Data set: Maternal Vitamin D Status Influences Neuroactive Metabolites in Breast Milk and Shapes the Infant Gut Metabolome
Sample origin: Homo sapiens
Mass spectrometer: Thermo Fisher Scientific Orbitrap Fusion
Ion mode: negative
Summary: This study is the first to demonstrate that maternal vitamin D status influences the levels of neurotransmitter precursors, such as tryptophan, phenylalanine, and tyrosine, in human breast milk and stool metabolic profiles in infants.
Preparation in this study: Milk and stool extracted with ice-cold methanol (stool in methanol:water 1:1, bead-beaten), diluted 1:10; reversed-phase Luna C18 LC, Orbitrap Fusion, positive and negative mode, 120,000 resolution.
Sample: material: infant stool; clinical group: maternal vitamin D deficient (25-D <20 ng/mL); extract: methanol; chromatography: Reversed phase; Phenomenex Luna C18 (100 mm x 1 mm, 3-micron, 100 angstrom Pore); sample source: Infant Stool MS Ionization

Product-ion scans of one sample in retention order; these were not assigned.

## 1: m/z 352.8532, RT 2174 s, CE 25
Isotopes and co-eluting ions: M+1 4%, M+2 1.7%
m/z (Th)  RA
-------------------
102.9485  18
118.9434  5
130.8886  3
146.9385  25
162.9331  2
174.8786  13
190.9285  9
202.0387  3
202.0428  3
202.0501  9
202.0788  100
202.1012  11
202.1075  3
202.1136  3
218.8686  11
236.8789  6
262.8586  3
280.8689  5

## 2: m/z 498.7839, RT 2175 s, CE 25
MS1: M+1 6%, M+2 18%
m/z (Th)  RA
-------------------
102.9484  3
146.9385  8
190.9286  6
202.0505  8
202.0788  100
202.1012  10
202.1078  4
202.8862  2
218.8687  2
262.8588  2
352.8540  6

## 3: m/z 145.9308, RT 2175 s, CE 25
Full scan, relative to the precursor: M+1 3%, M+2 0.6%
m/z (Th)  RA
-------------------
83.0499   97
84.9848   56
87.0085   70
101.0605  100
137.8504  57

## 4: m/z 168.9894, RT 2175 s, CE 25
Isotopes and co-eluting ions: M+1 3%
m/z (Th)  RA
-------------------
129.0816  3
129.0978  2
132.8234  3
168.9893  100

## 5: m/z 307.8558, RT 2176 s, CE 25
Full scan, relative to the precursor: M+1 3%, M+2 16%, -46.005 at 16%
m/z (Th)  RA
-------------------
101.9407  6
145.8755  2
145.9305  6
161.8707  2
173.8707  8
189.8659  11
191.8812  4
202.0383  4
202.0500  9
202.0788  100
202.1010  10
202.1143  3
217.8607  22
235.8715  10
263.8657  4

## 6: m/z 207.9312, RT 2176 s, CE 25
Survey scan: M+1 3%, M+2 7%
m/z (Th)  RA
-------------------
73.9456   3
87.9251   3
101.9407  18
106.9436  2
117.9356  10
118.9928  4
127.8700  5
145.9306  11
162.8391  3
162.9826  4
179.9362  3
202.0503  7
202.0788  100
202.1012  10
202.1136  5

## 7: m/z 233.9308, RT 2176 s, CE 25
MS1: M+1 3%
m/z (Th)  RA
-------------------
99.9453   14
100.9532  4
143.9352  14
150.9376  3
150.9461  2
202.0788  100
202.1013  10
202.1139  3
202.8872  3

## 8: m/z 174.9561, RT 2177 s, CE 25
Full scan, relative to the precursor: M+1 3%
m/z (Th)  RA
-------------------
51.0706   17
118.9659  66
126.0322  16
137.9304  16
146.9609  100
150.9356  27
150.9421  22

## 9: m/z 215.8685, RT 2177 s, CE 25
m/z (Th)  RA
-------------------
125.8730  33
126.8807  2
160.0409  2
160.8051  2
202.0788  100
202.1011  10

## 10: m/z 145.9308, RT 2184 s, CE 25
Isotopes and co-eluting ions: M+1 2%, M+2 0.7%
m/z (Th)  RA
-------------------
83.0499   100
101.0606  86
106.0858  61

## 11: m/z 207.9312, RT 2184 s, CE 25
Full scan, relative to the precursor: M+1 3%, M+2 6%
m/z (Th)  RA
-------------------
73.9456   4
87.9249   4
101.9406  18
106.9438  3
117.9356  9
118.9930  4
125.8728  5
127.8701  10
145.9306  14
150.9580  2
162.8388  3
162.9829  6
179.9364  3
202.0788  100
202.1011  10
202.1076  4
202.8866  3

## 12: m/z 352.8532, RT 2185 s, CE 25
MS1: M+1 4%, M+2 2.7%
m/z (Th)  RA
-------------------
102.9485  15
118.9434  4
146.9384  24
162.9331  3
174.8786  12
190.9286  8
202.0503  8
202.0788  100
202.1012  11
202.1079  4
202.1201  2
202.8860  3
218.8685  12
236.8794  6
262.8591  3
280.8689  5

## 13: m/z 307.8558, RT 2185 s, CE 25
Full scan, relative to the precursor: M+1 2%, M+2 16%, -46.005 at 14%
m/z (Th)  RA
-------------------
101.9406  7
145.8755  2
145.9306  5
173.8707  11
189.8657  7
202.0788  100
202.1013  9
202.1076  6
202.8848  2
217.8607  25
235.8711  3
263.8666  4

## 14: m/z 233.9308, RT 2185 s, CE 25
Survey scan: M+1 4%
m/z (Th)  RA
-------------------
99.9454   19
100.9532  3
143.9352  18
144.9430  4
150.9382  2
159.8261  2
202.0788  100
202.1011  9
202.1075  5
202.8881  3

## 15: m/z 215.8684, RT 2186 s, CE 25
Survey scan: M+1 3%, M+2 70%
m/z (Th)  RA
-------------------
125.8730  35
202.0443  6
202.0788  100
202.1012  10
202.1074  4

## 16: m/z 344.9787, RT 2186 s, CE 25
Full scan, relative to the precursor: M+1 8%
m/z (Th)  RA
-------------------
202.0435  7
202.0788  100
202.1012  10
202.1074  5
202.1199  2
202.8886  2
280.9833  2

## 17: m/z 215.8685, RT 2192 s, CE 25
m/z (Th)  RA
-------------------
125.8730  35
126.8808  2
202.0788  100
202.1011  11
202.8875  3

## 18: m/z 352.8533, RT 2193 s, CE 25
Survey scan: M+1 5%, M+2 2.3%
m/z (Th)  RA
-------------------
102.9485  16
118.9434  4
130.8886  3
146.9384  22
162.9332  2
174.8786  14
190.9285  7
201.0704  3
202.0443  4
202.0788  100
202.1011  11
202.1074  4
202.1198  2
218.8686  9
236.8795  6
262.8584  3
280.8690  5

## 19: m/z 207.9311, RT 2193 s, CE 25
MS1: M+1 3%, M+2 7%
m/z (Th)  RA
-------------------
73.9458   4
87.9250   3
101.9406  17
104.9278  3
117.9356  9
118.9927  5
125.8731  4
127.8701  10
145.9306  11
162.8391  4
162.9828  6
163.8472  3
179.9364  4
202.0445  6
202.0498  7
202.0788  100
202.1011  10
202.1073  4

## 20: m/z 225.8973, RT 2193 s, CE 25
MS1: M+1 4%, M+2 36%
m/z (Th)  RA
-------------------
91.9118   20
92.9197   2
96.9156   2
122.8940  3
135.9017  35
136.9096  2
150.9388  4
202.0788  100
202.1011  10
202.1075  4
202.8877  3

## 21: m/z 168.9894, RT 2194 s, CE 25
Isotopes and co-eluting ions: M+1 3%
m/z (Th)  RA
-------------------
55.1780   2
63.3237   2
67.0138   2
85.4122   2
91.2931   2
103.5681  2
113.5369  3
168.9893  100

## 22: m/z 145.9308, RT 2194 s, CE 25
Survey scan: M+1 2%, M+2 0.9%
m/z (Th)  RA
-------------------
70.0614   27
83.0499   100
85.9242   28
87.0083   29
95.8586   30
101.0606  98

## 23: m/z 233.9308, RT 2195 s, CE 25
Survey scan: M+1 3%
m/z (Th)  RA
-------------------
85.1030   2
99.9453   15
100.9531  3
104.9482  2
143.9353  14
144.9435  3
202.0504  9
202.0788  100
202.1011  11
202.8866  3

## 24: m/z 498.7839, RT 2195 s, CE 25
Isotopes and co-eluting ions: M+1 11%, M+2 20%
m/z (Th)  RA
-------------------
102.9487  2
146.9384  6
190.9285  6
202.0500  7
202.0788  100
202.1012  9
202.1137  2
202.8863  2
218.8685  3
262.8588  2
352.8532  4

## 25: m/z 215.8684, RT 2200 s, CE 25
m/z (Th)  RA
-------------------
125.8730  32
126.8808  3
202.0788  100
202.1011  10
202.1076  4
202.8873  3

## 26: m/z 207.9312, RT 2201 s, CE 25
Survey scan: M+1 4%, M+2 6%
m/z (Th)  RA
-------------------
73.9455   3
87.9250   4
101.9406  17
103.9200  2
106.9435  3
117.9357  6
118.9927  4
123.9465  2
125.8730  7
127.8700  11
145.9305  13
162.8390  5
162.9825  4
179.9363  3
202.0788  100
202.1011  9
202.1138  4
202.8875  4

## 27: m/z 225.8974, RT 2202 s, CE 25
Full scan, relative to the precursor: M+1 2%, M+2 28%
m/z (Th)  RA
-------------------
91.9118   22
92.9197   2
135.9018  31
136.9096  5
150.9341  2
201.0714  2
202.0788  100
202.1010  10
202.1139  3
202.8877  5

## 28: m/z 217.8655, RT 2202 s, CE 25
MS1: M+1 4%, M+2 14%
m/z (Th)  RA
-------------------
127.8700  25
150.9344  2
150.9402  2
202.0383  4
202.0504  9
202.0788  100
202.1011  10
202.1137  3
202.8868  5

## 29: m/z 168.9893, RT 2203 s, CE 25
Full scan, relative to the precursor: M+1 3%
m/z (Th)  RA
-------------------
57.9287   2
89.1199   3
116.8408  3
130.9345  3
168.9894  100

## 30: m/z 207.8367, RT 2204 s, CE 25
m/z (Th)  RA
-------------------
73.9458   4
87.9250   3
101.9407  17
117.9356  9
118.9928  7
125.8730  5
127.8700  9
145.9305  14
162.8389  2
162.9826  6
163.8467  3
179.9365  3
202.0503  9
202.0788  100
202.1013  11
202.1135  3
202.8891  2

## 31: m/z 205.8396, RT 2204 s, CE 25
m/z (Th)  RA
-------------------
125.8730  16
150.9298  2
150.9386  3
150.9465  2
160.8417  3
202.0503  8
202.0788  100
202.1011  11
202.1136  4
202.8885  4

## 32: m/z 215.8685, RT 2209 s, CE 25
m/z (Th)  RA
-------------------
125.8729  45
126.8811  4
201.0706  3
201.9557  3
202.0387  4
202.0426  4
202.0788  100
202.1011  10
202.1074  4
202.1132  3
202.8866  3

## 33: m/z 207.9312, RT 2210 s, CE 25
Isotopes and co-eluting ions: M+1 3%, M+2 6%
m/z (Th)  RA
-------------------
73.9457   3
87.9250   3
101.9406  17
103.9199  3
117.9355  8
118.9929  3
125.8731  4
127.8700  11
145.9306  11
150.9423  3
150.9497  2
162.8391  4
162.9827  3
163.8469  2
179.9361  3
202.0788  100
202.1011  10
202.1138  3

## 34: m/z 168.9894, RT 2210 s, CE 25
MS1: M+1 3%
m/z (Th)  RA
-------------------
57.3280   2
61.3831   2
73.5648   2
76.4176   2
94.8359   2
96.6989   2
106.5636  3
110.1984  2
120.6883  4
134.0117  2
168.9893  100

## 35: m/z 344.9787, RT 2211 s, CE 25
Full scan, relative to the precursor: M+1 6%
m/z (Th)  RA
-------------------
202.0435  7
202.0788  100
202.1011  10
202.1075  4
202.8873  3
280.9832  3

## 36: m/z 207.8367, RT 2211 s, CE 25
m/z (Th)  RA
-------------------
87.9250   4
88.9330   2
101.9407  19
106.9435  3
117.9356  7
118.9928  5
125.8729  8
127.8700  9
145.9306  10
162.8389  3
162.9826  5
163.8468  3
179.9361  4
202.0788  100
202.1011  11
202.1074  5

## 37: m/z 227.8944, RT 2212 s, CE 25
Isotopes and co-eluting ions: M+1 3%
m/z (Th)  RA
-------------------
93.9088   8
137.8989  10
150.9380  3
202.0441  6
202.0788  100
202.1011  9
202.1074  4
202.1191  2
202.8895  3

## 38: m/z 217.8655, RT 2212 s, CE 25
m/z (Th)  RA
-------------------
73.0476   2
127.8700  24
128.8780  2
202.0441  6
202.0788  100
202.1011  10
202.1075  5
202.8885  2

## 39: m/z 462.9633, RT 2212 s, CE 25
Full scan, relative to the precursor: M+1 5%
m/z (Th)  RA
-------------------
202.0319  3
202.0442  7
202.0498  7
202.0788  100
202.1010  10
202.1074  4
202.1189  2

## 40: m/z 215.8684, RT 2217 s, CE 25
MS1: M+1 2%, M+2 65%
m/z (Th)  RA
-------------------
125.8730  43
126.8807  3
202.0443  5
202.0788  100
202.1009  8
202.1076  5
202.8863  2

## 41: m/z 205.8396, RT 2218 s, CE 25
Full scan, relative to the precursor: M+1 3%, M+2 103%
m/z (Th)  RA
-------------------
125.8730  22
150.9375  3
160.8415  4
161.8499  3
202.0788  100
202.1011  11
202.8882  2

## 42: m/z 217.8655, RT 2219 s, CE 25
m/z (Th)  RA
-------------------
127.8700  27
128.8778  2
150.9353  3
201.0708  3
202.0788  100
202.1009  10
202.1076  5

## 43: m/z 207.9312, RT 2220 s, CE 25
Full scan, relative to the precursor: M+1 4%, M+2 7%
m/z (Th)  RA
-------------------
73.9457   4
87.9250   3
101.9406  17
106.9434  2
117.9356  7
125.8729  7
127.8701  15
145.9305  11
150.9345  2
162.8389  3
162.9828  4
179.9364  3
181.9852  2
202.0788  100
202.1011  9
202.1073  4
202.1140  3
202.8868  4

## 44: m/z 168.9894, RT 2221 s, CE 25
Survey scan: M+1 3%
m/z (Th)  RA
-------------------
65.8951   2
73.0405   3
117.8936  3
168.9893  100

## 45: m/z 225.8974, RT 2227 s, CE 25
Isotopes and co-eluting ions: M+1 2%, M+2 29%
m/z (Th)  RA
-------------------
87.9250   2
91.9118   15
92.9196   2
122.8940  3
135.9018  34
136.9097  4
202.0788  100
202.1011  10
202.1075  5
202.8871  3

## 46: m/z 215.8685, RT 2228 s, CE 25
m/z (Th)  RA
-------------------
63.9307   2
103.9849  2
125.8729  42
126.8805  3
137.9531  2
150.9406  3
202.0788  100
202.1011  11
202.1074  5

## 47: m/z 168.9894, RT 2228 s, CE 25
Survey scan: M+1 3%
m/z (Th)  RA
-------------------
92.5549   3
107.3045  3
108.5619  2
120.7520  2
126.8580  2
152.4862  3
168.9893  100

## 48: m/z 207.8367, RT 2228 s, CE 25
m/z (Th)  RA
-------------------
73.9457   3
87.9250   3
101.9407  14
103.9201  2
117.9356  6
118.9927  4
125.8729  12
127.8700  19
145.9305  11
162.8389  5
162.9829  4
163.8469  6
179.9364  3
201.0728  2
202.0788  100
202.1011  10
202.1075  5

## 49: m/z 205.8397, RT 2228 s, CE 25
m/z (Th)  RA
-------------------
125.8730  33
150.9390  4
160.8420  8
161.8500  3
202.0441  5
202.0788  100
202.1011  11
202.1075  5
202.1196  3

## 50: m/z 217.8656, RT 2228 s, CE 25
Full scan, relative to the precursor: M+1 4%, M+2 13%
m/z (Th)  RA
-------------------
127.8700  28
202.0440  5
202.0788  100
202.1009  9
202.1077  5

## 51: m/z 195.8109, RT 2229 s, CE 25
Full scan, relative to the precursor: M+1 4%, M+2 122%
m/z (Th)  RA
-------------------
77.0695   12
130.9920  16
160.8421  100
195.8109  42

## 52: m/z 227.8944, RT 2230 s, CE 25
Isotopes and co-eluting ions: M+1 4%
m/z (Th)  RA
-------------------
93.9088   9
137.8989  13
150.9342  2
150.9401  3
202.0788  100
202.1011  10
202.1076  4
202.8886  3

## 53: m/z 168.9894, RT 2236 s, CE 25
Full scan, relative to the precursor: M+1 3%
m/z (Th)  RA
-------------------
62.9596   3
82.0273   3
101.0486  2
162.0423  3
168.9894  100

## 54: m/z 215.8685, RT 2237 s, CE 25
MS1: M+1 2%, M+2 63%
m/z (Th)  RA
-------------------
125.8730  65
126.8807  5
202.0447  5
202.0496  8
202.0788  100
202.1011  9
202.8860  3

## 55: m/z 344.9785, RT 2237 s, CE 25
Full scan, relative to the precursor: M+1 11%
m/z (Th)  RA
-------------------
150.9353  2
202.0499  8
202.0788  100
202.1012  9
280.9826  2

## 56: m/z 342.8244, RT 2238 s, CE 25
m/z (Th)  RA
-------------------
136.9095  6
202.0505  7
202.0788  100
202.1010  10
202.1075  4
202.8869  2
208.8393  2

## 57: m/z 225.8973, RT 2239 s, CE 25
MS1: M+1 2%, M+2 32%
m/z (Th)  RA
-------------------
91.9118   25
92.9198   4
122.8940  4
135.9018  53
136.9098  6
202.0501  12
202.0788  100
202.1011  10
202.1076  3
202.1136  4
202.8891  3

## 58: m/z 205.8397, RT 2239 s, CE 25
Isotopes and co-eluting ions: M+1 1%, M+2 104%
m/z (Th)  RA
-------------------
125.8730  66
150.9386  3
160.8420  18
161.8499  9
202.0445  5
202.0788  100
202.1013  9
202.1073  5
202.8860  4

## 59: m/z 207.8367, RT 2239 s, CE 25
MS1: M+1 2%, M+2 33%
m/z (Th)  RA
-------------------
73.9457   3
87.9252   2
101.9406  10
117.9359  3
125.8729  23
127.8700  48
145.9308  10
150.9353  2
150.9415  2
162.8391  14
162.9827  3
163.8467  8
202.0442  6
202.0504  8
202.0788  100
202.1011  11
202.1199  3
202.8883  3

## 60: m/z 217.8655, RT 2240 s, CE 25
m/z (Th)  RA
-------------------
127.8700  34
128.8779  3
150.9349  3
150.9434  2
202.0444  6
202.0788  100
202.1011  10
202.1075  5
202.8892  3

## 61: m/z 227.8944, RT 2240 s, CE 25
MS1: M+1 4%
m/z (Th)  RA
-------------------
93.9088   6
124.8910  3
137.8988  13
202.0788  100
202.1010  11
202.1075  5
202.1197  2

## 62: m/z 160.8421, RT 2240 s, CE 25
m/z (Th)  RA
-------------------
127.8698  36
150.9377  61
160.8420  100

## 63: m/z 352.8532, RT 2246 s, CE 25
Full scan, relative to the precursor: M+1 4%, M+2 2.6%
m/z (Th)  RA
-------------------
102.9485  6
118.9435  3
146.9384  16
174.8786  8
190.9284  5
202.0500  8
202.0788  100
202.1011  10
202.1144  4
202.8873  4
218.8686  8
262.8590  3

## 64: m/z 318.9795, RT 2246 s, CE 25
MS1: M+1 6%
m/z (Th)  RA
-------------------
118.9923  34
168.9893  80
202.0788  100
202.1008  10
202.1141  3
202.8884  4
318.9798  54

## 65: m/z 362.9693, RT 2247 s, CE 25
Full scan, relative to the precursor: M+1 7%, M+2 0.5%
m/z (Th)  RA
-------------------
118.9923  7
168.9893  18
202.0500  7
202.0788  100
202.1010  9
202.1075  4
202.1139  3
318.9800  17

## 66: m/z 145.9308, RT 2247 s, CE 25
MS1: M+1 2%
m/z (Th)  RA
-------------------
83.0499   100
101.0606  97

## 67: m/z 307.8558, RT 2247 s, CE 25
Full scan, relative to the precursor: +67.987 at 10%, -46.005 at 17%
m/z (Th)  RA
-------------------
145.9306  3
150.9392  2
173.8707  5
189.8656  2
202.0788  100
202.1009  10
202.1076  3
202.1137  2
202.8880  3
217.8606  10

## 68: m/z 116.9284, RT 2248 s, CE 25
m/z (Th)  RA
-------------------
73.0291   46
99.0085   5
99.9255   54
105.1337  2
116.9282  100

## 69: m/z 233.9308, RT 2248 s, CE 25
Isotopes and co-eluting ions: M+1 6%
m/z (Th)  RA
-------------------
99.9453   10
100.9531  2
143.9353  6
202.0788  100
202.1011  9
202.1139  3
202.8872  4

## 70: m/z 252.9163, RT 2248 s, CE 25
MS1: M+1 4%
m/z (Th)  RA
-------------------
61.9879   6
106.9433  9
150.9342  2
150.9404  2
202.0788  100
202.1009  9
202.1140  3
202.8861  5

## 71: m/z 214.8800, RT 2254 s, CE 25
m/z (Th)  RA
-------------------
122.8939  14
186.8974  8
202.0788  100
202.1011  11
202.8866  2

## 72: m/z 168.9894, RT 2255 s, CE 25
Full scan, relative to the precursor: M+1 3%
m/z (Th)  RA
-------------------
71.0140   2
76.8768   3
122.9361  3
167.0966  3
168.9894  100

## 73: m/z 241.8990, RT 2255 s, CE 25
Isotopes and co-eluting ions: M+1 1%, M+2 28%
m/z (Th)  RA
-------------------
61.9880   2
103.9199  31
149.9129  15
195.9061  12
201.0713  2
202.0788  100
202.1013  8
202.1131  4
202.8872  4
213.9168  10

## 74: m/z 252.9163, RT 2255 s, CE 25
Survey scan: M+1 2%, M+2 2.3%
m/z (Th)  RA
-------------------
61.9879   10
88.9328   4
103.9201  3
106.9434  22
150.9377  2
202.0788  100
202.1011  9
202.1075  5
202.8884  5
